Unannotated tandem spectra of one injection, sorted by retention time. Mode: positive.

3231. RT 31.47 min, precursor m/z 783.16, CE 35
535.06  100, 287.10  54, 765.14  37, 577.07  21, 517.18  20, 329.18  16, 746.99  10, 764.38  5, 739.25  4, 559.07  4
499.12  3

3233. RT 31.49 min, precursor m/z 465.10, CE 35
303.08  100

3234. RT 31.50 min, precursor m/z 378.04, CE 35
309.98  100

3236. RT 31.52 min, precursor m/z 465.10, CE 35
303.07  100

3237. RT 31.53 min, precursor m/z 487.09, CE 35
325.05  100, 185.03  90, 459.09  6

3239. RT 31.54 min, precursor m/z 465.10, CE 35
303.10  100

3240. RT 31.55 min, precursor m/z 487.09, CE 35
325.05  100, 185.10  90, 459.18  6

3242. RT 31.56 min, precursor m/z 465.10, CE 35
303.08  100

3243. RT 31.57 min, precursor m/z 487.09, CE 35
325.05  100, 185.05  90, 459.14  4

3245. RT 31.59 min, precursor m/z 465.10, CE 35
303.09  100

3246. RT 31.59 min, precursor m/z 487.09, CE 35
325.07  100, 185.14  88, 459.11  6, 405.44  4

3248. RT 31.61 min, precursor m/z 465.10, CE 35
303.09  100

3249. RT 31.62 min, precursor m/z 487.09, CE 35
325.06  100, 185.12  83, 459.17  5

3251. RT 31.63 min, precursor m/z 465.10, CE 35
303.07  100

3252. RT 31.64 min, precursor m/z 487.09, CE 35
325.02  100, 185.11  88, 459.21  8, 405.72  5

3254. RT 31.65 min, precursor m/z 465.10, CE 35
303.12  100

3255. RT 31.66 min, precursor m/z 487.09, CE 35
325.04  100, 185.06  85, 459.23  3

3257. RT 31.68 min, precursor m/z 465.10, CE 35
303.09  100

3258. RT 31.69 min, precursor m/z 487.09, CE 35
325.04  100, 185.12  64, 459.16  4

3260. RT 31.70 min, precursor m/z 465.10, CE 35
303.09  100

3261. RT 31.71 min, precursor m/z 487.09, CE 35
325.06  100, 185.13  41

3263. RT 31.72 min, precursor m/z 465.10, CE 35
303.06  100

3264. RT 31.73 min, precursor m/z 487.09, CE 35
325.02  100, 185.04  31

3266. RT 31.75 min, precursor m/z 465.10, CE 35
303.11  100

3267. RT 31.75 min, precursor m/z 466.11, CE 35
304.11  100, 303.17  47

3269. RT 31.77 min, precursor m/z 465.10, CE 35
303.08  100

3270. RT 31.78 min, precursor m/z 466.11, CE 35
304.11  100, 303.10  42

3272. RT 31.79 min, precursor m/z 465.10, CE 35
303.10  100

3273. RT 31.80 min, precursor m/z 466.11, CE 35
304.11  100, 303.11  42

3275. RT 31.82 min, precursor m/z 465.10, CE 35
303.10  100

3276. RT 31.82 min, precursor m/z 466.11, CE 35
304.08  100, 303.09  43

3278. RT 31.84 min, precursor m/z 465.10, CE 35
303.09  100

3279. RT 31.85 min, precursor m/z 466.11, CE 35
304.12  100, 303.08  41

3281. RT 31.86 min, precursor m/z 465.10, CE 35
303.07  100

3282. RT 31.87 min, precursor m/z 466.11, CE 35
304.07  100, 303.06  41

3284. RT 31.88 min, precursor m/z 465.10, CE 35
303.09  100

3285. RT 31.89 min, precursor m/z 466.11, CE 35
304.20  100, 303.11  41

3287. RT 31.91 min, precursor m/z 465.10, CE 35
303.07  100

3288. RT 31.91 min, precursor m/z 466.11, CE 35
304.10  100, 303.10  40

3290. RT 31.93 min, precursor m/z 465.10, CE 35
303.10  100

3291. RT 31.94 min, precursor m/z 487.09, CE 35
325.04  100, 185.11  22

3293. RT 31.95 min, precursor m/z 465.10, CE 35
303.08  100

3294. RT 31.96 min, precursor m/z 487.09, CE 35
325.02  100, 185.13  24

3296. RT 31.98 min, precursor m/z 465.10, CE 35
303.07  100

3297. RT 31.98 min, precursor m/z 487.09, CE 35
325.11  100, 185.11  24

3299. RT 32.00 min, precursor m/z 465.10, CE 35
303.12  100

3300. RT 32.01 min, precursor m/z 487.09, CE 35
325.04  100, 185.09  21

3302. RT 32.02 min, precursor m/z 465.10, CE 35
303.09  100

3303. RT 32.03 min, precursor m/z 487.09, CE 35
325.03  100, 185.04  24

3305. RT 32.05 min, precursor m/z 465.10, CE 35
303.11  100

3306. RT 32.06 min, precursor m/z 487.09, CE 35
325.06  100, 185.04  22

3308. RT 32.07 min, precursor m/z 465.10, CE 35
303.12  100

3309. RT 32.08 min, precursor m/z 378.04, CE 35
309.97  100

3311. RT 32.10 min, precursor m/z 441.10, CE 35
193.06  100, 355.03  11

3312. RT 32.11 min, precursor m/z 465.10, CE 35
303.10  100

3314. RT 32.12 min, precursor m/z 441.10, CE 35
193.07  100, 355.06  11

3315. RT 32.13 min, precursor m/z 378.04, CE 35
309.98  100

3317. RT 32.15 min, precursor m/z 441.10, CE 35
193.09  100, 355.10  11

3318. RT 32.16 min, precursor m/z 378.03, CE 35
309.99  100

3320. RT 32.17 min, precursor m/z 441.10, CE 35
193.05  100, 355.13  10

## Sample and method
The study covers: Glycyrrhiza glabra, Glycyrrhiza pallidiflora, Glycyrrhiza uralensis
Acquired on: LTQ-FT (Thermo Fisher Scientific)
This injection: tissue: leaf; isolate: KDRI2022_SE34_GU0001; organism: Glycyrrhiza uralensis
Data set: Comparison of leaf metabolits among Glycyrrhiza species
